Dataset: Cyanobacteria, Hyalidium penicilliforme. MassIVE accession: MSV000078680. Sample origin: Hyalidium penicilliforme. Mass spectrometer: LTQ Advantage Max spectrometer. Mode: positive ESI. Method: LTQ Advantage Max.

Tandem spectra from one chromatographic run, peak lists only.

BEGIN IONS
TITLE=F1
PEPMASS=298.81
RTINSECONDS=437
104.9237 117
132.9169 88
136.0189 111
138.0943 106
144.1600 185
156.1236 124
163.0799 92
183.0060 139
187.0747 102
198.2348 228
200.1253 95
200.9889 92
209.0313 89
210.1238 170
215.1697 156
225.0830 304
237.8259 107
249.2924 248
256.2608 175
257.2545 85
258.1912 84
262.9762 478
275.7781 101
278.8935 184
280.1506 472
281.1542 999
282.3177 126
284.0821 151
END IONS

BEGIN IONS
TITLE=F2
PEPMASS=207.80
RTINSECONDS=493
66.9022 170
80.9888 700
82.0766 114
87.9836 97
95.0450 762
104.9183 466
109.0371 520
111.0032 132
119.0495 260
119.9711 213
135.0000 597
138.1269 278
148.0717 964
150.1214 257
150.9705 343
151.9956 497
161.2092 260
163.1509 95
165.9823 158
175.1101 180
176.8477 102
179.0818 197
180.2055 624
184.9504 264
189.1890 247
190.0830 999
192.9292 226
204.8879 144
END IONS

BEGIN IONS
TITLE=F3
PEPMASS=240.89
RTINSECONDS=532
96.8916 147
134.9757 117
145.0576 109
155.1636 34
162.8841 40
169.0560 63
170.0191 174
171.1056 96
179.9760 133
181.1698 78
183.1395 191
184.1787 41
190.9795 46
199.2294 260
223.1440 999
232.0621 161
236.7543 292
END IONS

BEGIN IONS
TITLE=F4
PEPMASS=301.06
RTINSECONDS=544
141.1651 77
154.0667 39
165.1709 37
173.0373 66
184.9817 135
187.1965 36
189.0739 37
199.1701 51
205.0392 28
215.2052 61
226.0553 45
237.2987 52
245.1286 107
250.9382 54
255.2269 163
255.9462 31
256.8842 69
259.3220 59
265.2498 138
269.0952 136
273.3225 52
277.1743 50
280.7725 31
283.0407 999
283.8515 123
286.2601 64
290.7967 38
291.7991 194
END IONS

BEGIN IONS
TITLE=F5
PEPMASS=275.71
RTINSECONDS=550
81.0032 218
84.8852 127
105.1424 301
121.0454 172
132.0864 140
134.0371 701
140.0881 141
142.8197 128
147.9449 206
159.2074 136
170.1561 244
171.1820 199
186.9590 198
201.1163 218
215.0824 835
216.0845 144
231.9420 243
237.1692 127
239.2722 282
243.0357 344
246.8946 135
247.9446 331
253.1763 228
257.2115 990
258.1035 999
260.0941 249
261.7508 320
267.0914 164
END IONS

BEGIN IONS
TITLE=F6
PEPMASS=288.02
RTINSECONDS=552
92.8676 102
105.0494 103
109.0481 47
112.1487 45
113.1372 171
120.1471 41
147.0756 125
175.9125 104
177.0529 237
193.1209 73
198.9800 78
202.9966 139
204.0036 304
216.1091 67
221.9203 128
238.1414 103
243.9309 72
250.0995 164
253.2057 57
256.0505 322
264.7161 42
267.8641 99
270.0240 999
271.1504 113
272.2045 172
273.2832 50
274.1984 142
279.2155 111
END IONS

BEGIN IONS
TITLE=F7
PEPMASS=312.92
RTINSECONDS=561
91.0606 68
120.0741 116
131.1222 39
148.9891 574
166.0549 77
177.2233 56
181.1405 27
198.1788 66
198.8777 25
204.8358 999
212.0160 22
217.1257 53
237.1842 32
243.9963 27
252.2502 35
253.2301 59
255.1309 74
267.0578 188
268.9892 23
271.1095 51
275.1445 69
277.3050 35
280.2232 27
285.0505 163
294.1136 174
295.1716 246
306.8690 27
310.9234 33
END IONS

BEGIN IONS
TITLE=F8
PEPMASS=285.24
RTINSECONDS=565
113.0615 25
136.0933 27
147.0162 30
160.8308 35
162.8979 111
175.1013 28
176.9700 46
183.0847 33
185.0890 44
187.0299 102
202.0398 29
203.1183 34
204.9295 56
215.2046 42
223.1032 484
225.0582 54
235.1138 65
243.0765 158
249.1478 71
252.9652 311
257.1935 245
262.8503 25
267.0382 999
268.1307 24
269.2414 37
270.1281 256
270.7520 975
275.9856 113
END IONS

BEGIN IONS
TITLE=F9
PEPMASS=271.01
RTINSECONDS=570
98.0585 41
108.9205 109
123.1021 138
125.9387 221
131.0644 33
145.1646 40
147.1152 88
156.9937 40
158.0659 53
163.1593 57
169.1075 38
186.1655 229
187.2031 77
189.0763 34
191.9491 71
201.0475 120
203.0585 36
211.1126 70
215.2328 119
223.7822 37
229.1933 205
234.9594 226
238.3006 469
239.1554 999
243.0780 77
253.1706 634
257.1946 48
262.0544 80
END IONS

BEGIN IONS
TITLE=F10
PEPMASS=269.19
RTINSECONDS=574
104.9215 22
122.0990 64
122.9832 29
135.0853 21
148.0733 37
149.0934 24
154.9663 22
205.1801 141
209.1709 44
213.0855 48
215.2215 36
223.2407 70
233.1419 48
237.0639 118
241.2278 137
251.1291 217
252.1540 999
END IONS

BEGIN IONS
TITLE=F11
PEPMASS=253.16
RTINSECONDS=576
91.8751 34
122.9487 54
126.8941 30
135.1347 42
136.9749 995
147.1906 59
165.9781 31
167.1362 53
170.9084 40
176.9928 32
181.9520 44
191.0699 41
193.0416 155
197.0727 174
201.9170 62
207.1160 147
209.1425 49
211.0401 72
216.8139 77
220.9675 90
223.9859 30
225.1777 242
229.7722 94
230.7497 48
235.0736 999
236.0063 47
238.1035 68
247.8959 55
END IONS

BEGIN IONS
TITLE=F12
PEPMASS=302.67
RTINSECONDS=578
116.1239 64
134.0537 57
147.8917 50
156.0474 56
159.8463 79
183.9979 101
208.8647 110
221.1865 96
222.8774 47
228.7725 64
232.1294 113
237.0477 49
242.0349 249
243.2863 66
245.2432 111
245.9942 85
256.3093 124
257.2368 147
261.0598 56
265.2217 191
267.2010 218
270.2770 125
271.3348 96
274.3160 172
284.2270 724
285.0641 999
288.3549 52
294.1968 62
END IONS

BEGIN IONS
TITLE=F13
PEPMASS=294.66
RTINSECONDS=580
160.1664 299
182.1458 97
190.7787 370
197.0509 122
206.1280 91
211.1704 127
215.2166 87
220.9639 92
222.2246 139
224.1990 104
231.1548 156
234.0305 185
235.1512 162
237.1768 285
238.1817 136
241.1191 98
248.9664 301
253.0388 150
257.2299 268
263.2659 485
267.2141 210
267.9620 100
271.7296 106
276.2856 892
277.2589 999
278.2131 306
285.1573 115
286.2200 250
END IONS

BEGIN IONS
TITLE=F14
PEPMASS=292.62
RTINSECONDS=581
135.8829 625
137.1120 92
146.9951 69
149.0278 104
176.0700 114
178.0005 163
217.9641 82
223.9140 84
231.9782 74
233.1500 99
234.8629 209
239.1617 227
247.1220 77
250.2056 133
250.8847 149
256.7440 144
260.0282 223
261.2322 379
264.1949 116
265.2676 123
274.1529 606
275.1005 999
276.0483 79
277.2085 213
278.0327 113
283.1395 438
284.1938 117
289.9021 103
END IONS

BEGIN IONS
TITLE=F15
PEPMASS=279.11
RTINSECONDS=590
149.0880 176
153.1321 21
204.1702 106
204.8265 999
219.1689 23
223.0962 21
233.0910 27
242.9539 29
246.9691 22
249.8897 28
256.9400 29
261.0886 112
END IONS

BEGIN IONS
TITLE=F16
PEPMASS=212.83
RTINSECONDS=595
82.0655 58
95.0387 117
96.0615 85
99.0048 140
110.0943 57
111.1214 86
122.9413 63
124.1193 158
124.9871 82
126.9539 124
131.0108 123
133.0474 80
135.1785 129
142.0682 530
143.0943 93
149.8694 129
156.1145 419
156.8603 199
163.0254 95
166.1935 235
169.0020 165
170.1380 264
171.1691 159
177.1035 78
185.0800 517
195.0854 999
198.1377 173
198.8683 68
END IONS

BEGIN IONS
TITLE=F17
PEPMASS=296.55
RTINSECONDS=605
104.8754 180
171.0164 133
181.1024 98
208.2197 384
213.2290 110
220.2789 184
223.2625 203
227.0897 104
234.1346 100
236.1983 350
237.2958 279
239.2252 121
247.2184 197
247.9015 105
250.0257 336
253.1933 160
260.3267 374
261.2407 209
264.1032 851
265.1555 175
267.0800 105
273.0536 282
274.2042 115
278.1516 999
279.0592 648
280.0665 343
281.1581 130
287.8444 180
END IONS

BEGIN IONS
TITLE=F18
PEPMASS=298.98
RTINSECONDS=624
108.9612 33
113.0235 44
116.0409 999
123.0507 34
128.9107 24
171.1183 27
177.1709 52
184.1517 46
187.1691 77
199.1733 107
200.1905 47
202.7830 21
211.0179 47
217.0590 95
230.8923 85
235.2004 95
243.2564 25
248.9102 80
253.2633 160
254.0609 29
255.0761 132
261.2547 33
263.2610 167
267.2825 159
270.2478 40
270.9079 305
281.2880 813
289.3167 104
END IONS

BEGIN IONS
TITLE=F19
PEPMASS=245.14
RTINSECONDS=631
86.9907 117
115.0996 44
140.1656 156
147.1371 124
150.9424 999
157.1049 50
160.0825 210
169.8955 209
172.9456 118
173.9016 85
175.1387 340
185.0818 326
187.0536 272
189.0576 124
189.8890 243
199.1875 429
200.0829 297
201.0072 260
202.1500 201
208.9053 397
213.2348 124
216.1488 224
217.1361 460
221.9809 122
227.2020 845
234.8588 206
236.0584 996
239.2552 172
END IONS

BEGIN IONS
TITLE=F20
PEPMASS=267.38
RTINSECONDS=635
109.0367 34
132.9117 47
137.1255 85
143.0473 66
146.1651 42
154.8393 64
158.0029 47
169.1141 36
177.0627 127
182.9604 46
188.8965 45
193.0541 90
197.2224 82
201.8895 41
208.0609 35
209.0382 41
211.1528 142
216.9587 94
221.2298 58
228.1301 72
231.2439 59
235.0720 867
236.0958 41
240.3042 88
247.0285 49
248.9964 999
250.1369 215
259.2383 44
END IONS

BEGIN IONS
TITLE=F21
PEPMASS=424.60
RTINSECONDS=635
221.1116 64
238.1323 32
239.8458 26
255.1806 34
268.1230 28
277.1904 159
278.2581 999
310.9099 62
321.8672 52
328.3661 32
347.9436 34
363.2339 29
364.2570 72
365.0709 30
366.1652 60
367.2682 35
374.1101 66
375.3352 26
379.0693 30
388.1789 56
389.2923 29
392.0939 221
393.1323 124
406.1745 337
407.2698 160
408.4257 29
409.3742 130
415.2379 40
END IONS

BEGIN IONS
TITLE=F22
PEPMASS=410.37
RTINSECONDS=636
210.1196 37
224.0824 89
264.2001 20
277.1405 24
305.0383 57
323.2979 56
342.1758 43
360.2987 49
374.2809 178
378.0486 63
392.2112 999
392.9231 26
393.6581 54
394.4622 64
END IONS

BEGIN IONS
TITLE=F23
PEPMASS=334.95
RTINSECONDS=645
135.9686 42
150.9749 22
167.0337 48
170.0268 37
187.9543 21
194.1424 23
216.9587 53
221.2117 22
234.7709 25
238.1317 42
259.3036 31
264.0544 39
265.0405 26
272.2678 26
277.1318 92
288.8223 29
289.8330 76
291.1631 22
297.1765 25
299.1716 127
302.3224 121
303.0786 999
311.8703 26
316.3418 90
317.1661 348
319.2820 29
320.3566 308
326.0528 149
END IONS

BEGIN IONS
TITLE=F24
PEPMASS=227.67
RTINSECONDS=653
81.0788 116
86.0573 308
93.0802 125
95.0718 422
97.0882 94
106.9985 150
109.0472 213
135.0620 443
142.0777 133
153.1550 108
158.1012 107
168.1070 100
171.0143 174
181.1471 105
182.0483 928
183.1999 181
184.0697 94
186.2248 204
188.9008 83
191.1559 945
192.1568 206
195.0995 154
199.2009 729
200.1327 232
203.8074 92
209.2045 999
210.0887 122
217.8029 124
END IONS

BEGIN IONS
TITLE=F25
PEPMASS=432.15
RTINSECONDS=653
173.2261 84
187.1700 137
188.0115 70
205.1002 475
265.1810 45
279.2590 51
285.3042 66
291.0813 50
343.2056 59
357.0432 98
358.1492 44
370.0842 44
372.1958 59
373.7830 132
386.3478 92
388.0950 88
396.1347 129
396.8364 68
399.4226 50
400.2744 120
401.3034 58
402.2090 183
403.4514 63
407.3887 65
414.1588 999
415.3140 292
416.3574 243
418.0232 67
END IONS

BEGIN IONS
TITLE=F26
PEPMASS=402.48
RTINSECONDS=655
138.1229 65
170.1708 526
171.1013 33
188.0903 99
191.0204 31
205.0332 501
206.1119 380
206.9529 55
212.9046 55
227.1157 63
241.0376 67
289.1573 139
321.2478 55
340.8940 52
358.1820 105
365.3287 144
366.3225 193
367.3327 66
370.2982 123
372.6536 39
377.1322 93
377.9898 40
383.6527 45
384.2848 274
385.1014 121
386.1964 468
386.8291 212
393.3494 999
END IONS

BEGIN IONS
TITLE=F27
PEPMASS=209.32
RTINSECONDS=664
108.9464 604
123.0443 106
127.0279 541
131.0484 26
133.0206 30
135.0470 121
139.0774 55
146.9699 23
149.1421 33
151.0515 40
152.9633 209
163.0497 45
165.0616 26
167.0658 67
173.2065 93
177.0167 48
181.1917 27
191.1103 999
194.0081 20
END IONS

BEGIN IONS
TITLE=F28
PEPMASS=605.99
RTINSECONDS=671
358.9965 189
374.3969 188
378.1133 423
379.2817 200
450.5280 218
474.1203 279
491.4697 192
492.1081 222
516.0410 314
520.1783 255
522.5858 195
530.1138 252
531.6813 190
544.3076 467
545.2565 371
561.4373 579
562.2904 246
567.6775 474
569.1302 847
570.2319 273
573.1212 691
574.1736 451
575.1985 185
586.5297 187
587.2845 999
588.3416 858
589.4397 340
596.8141 369
END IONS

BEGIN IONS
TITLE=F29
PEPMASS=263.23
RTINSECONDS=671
85.0060 63
116.1445 54
135.8322 84
137.1140 60
147.0354 129
152.9714 223
160.1023 59
161.1833 145
175.1266 167
176.8217 63
178.1906 59
201.1378 70
201.8004 62
203.0712 56
207.0272 123
212.1715 112
215.9464 150
217.1783 106
219.0029 161
220.2282 124
221.0651 152
227.1763 172
231.1617 192
235.2281 174
240.8875 161
245.2061 999
246.2478 184
247.7921 120
END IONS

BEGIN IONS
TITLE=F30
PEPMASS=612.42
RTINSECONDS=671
187.0159 219
372.1920 716
580.5571 999
594.0246 39
END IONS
